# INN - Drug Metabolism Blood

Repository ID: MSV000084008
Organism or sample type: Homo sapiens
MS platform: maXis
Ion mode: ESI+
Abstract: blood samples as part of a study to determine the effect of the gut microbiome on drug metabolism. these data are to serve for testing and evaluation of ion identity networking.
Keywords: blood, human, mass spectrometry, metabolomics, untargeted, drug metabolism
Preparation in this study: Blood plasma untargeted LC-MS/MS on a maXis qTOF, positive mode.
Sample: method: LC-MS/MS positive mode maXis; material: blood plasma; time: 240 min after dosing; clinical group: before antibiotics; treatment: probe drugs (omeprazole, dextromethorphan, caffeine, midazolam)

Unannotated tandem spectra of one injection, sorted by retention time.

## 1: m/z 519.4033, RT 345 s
239.163 100,
519.403 86,
517.389 30,
303.232 23,
240.169 14,
237.148 10,
293.210 7,
321.243 6,
377.270 6,
247.170 6

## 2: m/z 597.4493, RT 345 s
597.449 100,
595.433 32,
577.484 20,
559.472 15,
391.360 9,
279.236 8,
594.481 5,
578.489 5,
316.201 4,
435.346 4,
560.474 4,
579.491 4,
319.225 4,
392.364 3,
203.131 3,
405.376 3,
436.353 3,
561.482 3,
421.369 3,
263.240 2,
375.360 2,
139.112 2,
97.102 2,
318.224 2,
299.141 2,
169.124 2,
541.465 2,
281.251 2,
523.451 2,
277.214 2,
179.145 2,
125.095 2,
125.132 2,
245.233 2,
185.119 1,
406.383 1

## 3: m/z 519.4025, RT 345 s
239.164 100,
519.403 75,
303.231 18,
240.166 12,
517.385 10,
237.148 6,
304.234 5

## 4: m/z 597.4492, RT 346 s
597.449 100,
595.435 48,
577.481 20,
559.474 17,
279.231 11,
391.360 8,
435.350 8,
594.483 6,
560.475 6,
578.485 6,
405.375 6,
169.125 4,
375.361 4,
139.113 4,
263.239 3,
561.476 3,
317.212 3,
436.353 3,
392.361 3,
280.237 2,
245.229 2,
541.463 2,
203.132 2,
399.326 2,
463.377 2,
155.107 2,
195.141 2,
121.101 2,
277.216 2,
406.377 2

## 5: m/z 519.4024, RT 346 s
519.401 100,
239.163 79,
303.230 17,
240.167 11,
517.385 8,
304.234 3

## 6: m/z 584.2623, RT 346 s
299.140 100,
584.262 29,
300.143 18,
286.133 18,
287.135 5

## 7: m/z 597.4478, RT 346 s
597.447 100,
595.434 47,
577.484 16,
559.471 13,
391.360 9,
405.372 8,
594.477 8,
435.347 7,
578.494 7,
279.231 6,
560.476 5,
203.129 4,
263.240 4,
375.360 4,
561.483 4,
121.102 3,
280.237 3,
297.243 3,
406.379 3,
319.227 3,
277.214 3,
541.459 3,
579.440 3,
392.358 2,
579.498 2,
477.394 2,
418.378 2,
139.112 2,
123.118 2,
436.343 2,
245.229 2

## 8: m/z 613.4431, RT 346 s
337.235 100,
613.443 85,
339.253 45,
335.217 33,
338.240 14,
329.245 14,
611.430 11,
279.232 11,
297.248 8,
315.136 8,
317.209 6,
319.229 6

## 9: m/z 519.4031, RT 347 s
239.163 100,
519.402 98,
303.232 22,
240.166 13,
517.388 7

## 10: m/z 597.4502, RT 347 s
597.448 100,
595.435 47,
577.485 24,
559.475 18,
435.349 17,
279.232 14,
391.358 11,
594.479 10,
578.488 10,
405.373 9,
203.130 8,
560.480 8,
317.208 5,
562.491 4,
579.494 4,
319.229 4,
406.376 4,
281.242 4,
375.367 4,
280.234 4,
139.111 4,
463.379 4,
139.151 3,
263.242 3,
277.222 3,
318.217 3,
579.440 3,
125.095 3,
561.485 3,
185.116 3,
299.262 3,
95.087 3,
195.137 3,
392.362 3,
409.366 3,
436.358 3

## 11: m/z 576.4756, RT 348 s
557.457 100,
559.474 88,
279.233 65,
573.446 48,
560.480 37,
403.361 34,
541.466 28,
574.456 25,
389.344 25,
291.232 25,
558.457 23,
277.215 20,
539.445 20,
171.103 19,
125.100 18,
135.120 17,
319.264 17,
265.222 17,
161.134 16,
445.334 16,
443.355 15,
145.101 15,
139.114 14,
475.378 14,
461.362 13,
405.368 13,
305.253 12,
521.431 12,
387.363 11,
185.121 11,
263.240 11,
555.445 10,
307.263 10,
263.207 10,
541.380 10,
562.490 10

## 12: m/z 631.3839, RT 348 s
631.387 100,
629.472 69,
335.222 34,
596.456 33,
459.255 30,
174.994 28,
349.157 27,
337.158 26,
170.994 26,
613.360 26,
385.163 23,
519.256 23,
353.173 22,
618.537 22,
140.070 22,
335.133 22,
344.123 21,
361.183 21,
463.254 20,
628.428 20,
198.989 20,
384.336 20,
629.360 19,
321.246 19,
447.314 19,
595.446 19,
301.063 18,
331.100 18,
491.253 18,
572.469 18,
628.459 18,
115.074 17,
341.200 17,
458.258 17,
473.320 17,
517.312 17

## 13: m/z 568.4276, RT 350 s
568.427 100,
279.232 49,
565.561 48,
297.244 44,
566.583 37,
565.439 35,
477.371 31,
282.282 31,
169.103 27,
147.117 26,
476.369 25,
566.429 25,
189.115 22,
549.446 20,
310.310 18,
174.135 16,
171.116 15,
317.224 14,
281.302 14,
284.295 14,
566.386 14,
457.102 13,
161.094 13,
193.163 13,
137.097 13,
125.060 12,
336.247 12,
123.116 12,
187.150 12,
299.307 12,
135.115 12,
179.180 11,
229.107 11,
338.264 11,
565.386 11,
125.133 11

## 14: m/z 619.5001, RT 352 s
617.476 100,
619.491 73,
339.252 17,
337.235 12,
616.462 7,
340.255 4

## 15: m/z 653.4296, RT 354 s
391.203 100,
651.415 49,
653.427 44,
373.186 40,
392.202 39,
371.172 28,
393.197 22,
619.449 16,
375.183 14,
372.173 13,
394.188 12,
389.190 11,
263.243 9,
173.011 9,
651.327 8,
243.123 8,
127.119 7,
249.066 7,
390.189 7,
515.380 7,
339.350 6,
650.523 6,
253.070 6,
388.199 6,
651.491 6,
273.065 6,
199.014 5,
271.124 5,
544.265 5,
299.139 5,
310.204 5,
131.087 5,
167.039 5,
286.113 5,
374.180 5,
614.384 5

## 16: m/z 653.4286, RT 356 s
391.201 100,
393.198 32,
653.427 29,
373.190 23,
392.202 22,
375.190 10,
394.200 9,
651.406 8,
619.424 8,
372.177 7,
650.397 6,
389.186 6,
651.451 6,
650.486 5,
374.197 5,
297.239 4,
650.529 4

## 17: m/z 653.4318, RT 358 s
653.425 100,
391.205 87,
392.200 53,
393.194 48,
373.195 40,
371.174 40,
375.184 25,
173.017 20,
651.408 20,
621.460 17,
389.205 13,
394.195 12,
170.994 12,
199.029 12,
160.039 12,
305.173 12,
457.364 11,
263.086 11,
230.079 11,
301.093 11,
391.125 10,
209.017 10,
587.259 10,
260.065 9,
650.524 9,
205.985 9,
281.249 9,
355.190 9,
556.236 8,
209.086 8,
341.212 8,
387.812 8,
622.386 8,
323.198 8,
613.374 8,
81.069 8

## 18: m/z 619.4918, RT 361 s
619.491 100,
617.474 54,
339.252 16,
337.236 14,
616.455 4,
340.258 4,
338.240 3,
540.010 3,
319.229 2

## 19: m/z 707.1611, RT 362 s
707.168 100,
184.073 25,
447.123 8,
705.578 8,
371.099 7,
431.094 7,
372.094 5,
373.104 4,
375.096 4,
299.060 4,
361.027 4,
446.122 3,
703.565 3,
320.255 3,
432.085 3,
356.081 3,
317.148 2,
342.034 2,
225.048 2,
376.101 2,
357.059 2,
565.410 2,
360.019 2,
663.456 2,
300.062 2,
90.975 2,
676.354 2,
705.509 2,
489.072 2,
672.364 2,
356.991 2,
150.046 2,
569.289 2,
704.622 2,
184.117 2,
359.199 2

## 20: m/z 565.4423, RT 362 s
565.448 100,
562.529 18,
562.493 14,
563.482 12,
549.465 12,
320.223 11,
545.508 10,
527.479 9,
343.230 8,
550.452 8,
563.418 8,
327.345 8,
321.255 7,
445.405 7,
149.131 7,
311.215 6,
123.122 6,
195.074 6,
335.293 6,
281.257 6,
240.008 6,
339.254 6,
135.120 6,
141.061 6,
267.053 6,
344.228 6,
563.387 5,
495.416 5,
229.194 5,
279.234 5,
441.327 5,
128.071 5,
227.240 5,
249.183 5,
547.500 5,
284.183 5

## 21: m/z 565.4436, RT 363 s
565.447 100,
311.217 26,
545.496 20,
549.455 20,
563.433 16,
563.509 15,
343.228 15,
562.417 14,
563.472 13,
279.226 13,
125.135 13,
309.211 13,
281.243 12,
321.243 12,
137.134 10,
550.466 10,
213.142 9,
344.227 9,
522.335 9,
362.729 9,
563.350 9,
123.119 9,
252.208 9,
302.297 9,
319.223 9,
527.481 9,
141.084 8,
277.210 8,
392.802 8,
562.492 8,
113.059 8,
495.348 8,
533.484 8,
547.440 8,
179.108 8,
212.173 8

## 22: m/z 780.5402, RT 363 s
184.075 100,
185.078 7

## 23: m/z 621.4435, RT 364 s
619.493 100,
339.253 29,
618.476 15,
621.452 11,
341.208 8,
540.004 5,
340.259 4

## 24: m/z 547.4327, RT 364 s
515.456 100,
547.439 100,
545.493 92,
545.456 81,
545.427 73,
295.229 71,
405.298 68,
257.069 57,
406.309 48,
413.350 48,
80.949 46,
83.085 46,
266.184 45,
527.471 44,
121.061 43,
185.081 42,
111.120 41,
137.010 39,
327.347 39,
363.304 39,
417.376 39,
451.299 38,
155.098 34,
208.920 34,
267.169 34,
279.235 34,
383.309 34,
235.179 33,
250.229 33,
405.908 33,
441.364 33,
469.442 33,
333.281 32,
355.339 32,
479.397 32,
209.115 31

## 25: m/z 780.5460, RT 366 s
184.075 100,
780.549 19,
185.078 11,
597.486 7,
721.478 5

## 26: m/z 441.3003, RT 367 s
441.301 100,
246.232 12,
242.078 10,
107.964 10,
206.900 10,
237.218 10,
422.125 10,
211.132 9,
205.046 8,
264.073 8,
343.086 8,
387.182 7,
439.259 7,
438.235 7,
375.250 6,
195.072 5,
313.134 5,
437.993 5,
137.128 5

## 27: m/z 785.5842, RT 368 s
184.075 100,
782.572 23,
783.571 16

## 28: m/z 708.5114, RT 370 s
663.456 100,
184.075 36,
607.388 34,
551.324 33,
608.394 29,
664.450 22,
708.512 21,
665.459 12,
706.586 10,
237.146 10,
439.194 10,
383.152 8,
495.266 8,
552.336 8,
706.995 8,
355.220 8,
85.105 7,
418.851 7,
494.908 7,
364.985 6,
663.308 6,
355.173 6,
189.168 6,
438.682 6,
495.169 6,
570.424 6,
655.385 6,
339.190 5,
534.184 5,
643.427 5,
705.492 5,
185.102 5,
371.252 5,
387.724 5,
496.274 5,
645.547 5

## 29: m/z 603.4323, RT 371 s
603.435 100,
601.492 94,
600.464 50,
331.196 13,
437.194 13,
458.335 13,
459.340 13,
197.000 12,
565.366 12,
309.135 11,
466.056 11,
600.987 11,
379.181 10,
525.357 10,
80.950 9,
540.477 9,
320.234 9,
504.756 9,
95.085 8,
562.326 8,
595.487 8,
599.481 8,
383.338 8,
475.010 7,
494.066 7,
587.430 7,
194.086 7,
319.222 7,
367.188 7,
406.371 7,
415.910 7,
373.227 7,
559.287 7,
315.990 6,
558.220 6,
582.460 6

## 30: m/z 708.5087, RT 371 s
663.456 100,
607.395 54,
664.458 48,
551.325 44,
708.515 31,
495.274 21,
184.075 20,
552.333 17,
609.406 15,
665.466 12,
327.087 12,
705.580 11,
439.204 11,
608.385 10,
665.004 9,
641.433 9,
496.274 8,
706.361 8,
559.616 7,
437.335 7,
631.472 7,
705.337 6,
379.241 6,
435.071 5,
449.065 5,
148.075 5,
451.086 5,
583.989 5,
661.451 5,
188.096 5,
324.208 5,
522.642 5,
585.485 5,
665.399 5,
637.372 5,
705.539 5
